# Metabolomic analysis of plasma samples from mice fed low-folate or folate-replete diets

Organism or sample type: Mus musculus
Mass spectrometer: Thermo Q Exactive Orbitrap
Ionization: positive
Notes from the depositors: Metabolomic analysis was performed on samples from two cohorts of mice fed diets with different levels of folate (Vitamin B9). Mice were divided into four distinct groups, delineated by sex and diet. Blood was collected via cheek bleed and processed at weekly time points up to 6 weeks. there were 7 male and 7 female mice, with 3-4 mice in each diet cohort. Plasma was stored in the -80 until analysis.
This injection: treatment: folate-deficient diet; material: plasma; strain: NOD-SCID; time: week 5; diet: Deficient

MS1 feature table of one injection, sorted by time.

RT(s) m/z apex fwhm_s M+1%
545 156.071 8.6e5 13 -
545 602.189 7.5e5 16 -
545 759.108 6.6e5 12 -
545 782.113 5.1e5 9 -
546 750.439 1.1e6 7 -
546 714.279 7.4e5 7 -
546 406.079 7.2e5 13 -
546 759.212 6.4e5 16 -
546 457.171 5.4e5 8 -
546 393.106 5.4e5 9 -
546 252.078 5.0e5 6 -
546 318.166 4.0e5 6 -
546 435.057 3.4e5 9 -
548 750.299 8.7e5 8 -
548 524.371 7.1e5 36 -
548 743.591 5.1e5 9 -
548 782.675 4.4e5 13 -
548 156.129 4.1e5 20 -
548 194.118 3.5e5 9 -
549 385.149 1.1e6 13 -
549 744.727 7.8e5 15 -
549 734.568 7.5e5 27 -
549 219.026 6.1e5 10 -
549 87.399 5.8e5 22 -
549 247.129 5.7e5 8 -
549 787.963 5.5e5 18 -
549 829.383 4.9e5 14 -
549 494.079 4.1e5 10 -
549 675.139 4.0e5 6 -
549 408.079 3.9e5 8 -
549 284.171 3.3e5 8 -
549 228.098 3.1e5 7 -
550 469.079 8.6e5 14 -
550 383.115 8.4e5 9 -
550 495.075 8.1e5 10 -
550 704.577 6.5e5 24 -
550 323.000 6.3e5 7 -
550 212.106 4.4e5 14 -
550 221.063 3.8e5 8 -
550 487.089 3.7e5 7 -
550 84.508 3.5e5 9 -
550 323.095 3.3e5 12 -
551 744.490 9.4e5 14 -
551 744.585 7.2e5 17 -
551 84.285 7.1e5 28 -
551 301.074 7.0e5 15 -
551 836.608 6.4e5 24 -
551 249.144 5.8e5 9 -
551 826.380 4.4e5 9 -
551 676.036 4.4e5 8 -
551 215.094 3.3e5 10 -
551 482.135 3.1e5 5 -
551 87.511 2.7e5 10 -
551 811.666 2.4e5 12 -
552 750.393 8.6e5 12 -
552 744.535 6.0e5 9 -
552 162.076 5.0e5 14 -
552 263.069 4.6e5 6 -
552 676.081 4.0e5 7 -
552 145.050 3.9e5 12 -
552 772.583 3.7e5 14 -
552 84.396 3.4e5 59 -
553 781.909 7.0e5 8 -
553 832.583 6.7e5 24 51
553 742.142 6.6e5 15 -
553 750.105 6.1e5 14 -
553 279.159 2.9e5 14 -
555 780.550 9.8e5 22 -
555 744.822 8.4e5 9 -
555 875.128 7.3e5 8 -
555 853.683 6.3e5 8 -
555 144.066 6.3e5 17 -
555 708.181 5.9e5 7 -
555 161.092 5.6e5 9 -
556 132.102 9.6e5 12 -
556 357.107 9.0e5 7 -
556 743.641 8.2e5 10 -
556 716.287 6.4e5 12 -
556 715.615 6.0e5 7 -
556 286.151 3.9e5 6 -
556 154.100 3.1e5 8 -
556 90.064 2.9e5 17 -
557 750.489 8.2e5 13 -
557 853.434 5.4e5 7 -
557 74.096 4.0e5 16 -
558 315.115 5.1e5 5 -
558 315.127 3.6e5 6 -
558 202.180 2.7e5 35 -
559 787.664 7.3e5 14 -
559 130.042 6.0e5 15 -
559 789.308 5.4e5 7 -
559 173.154 4.1e5 88 -
559 225.054 3.9e5 17 -
559 683.314 3.6e5 10 -
560 762.244 1.2e6 17 61
560 147.123 1.1e6 15 -
560 744.631 8.5e5 20 -
560 177.123 6.9e5 14 -
560 743.742 4.2e5 9 -
560 803.232 3.5e5 14 -
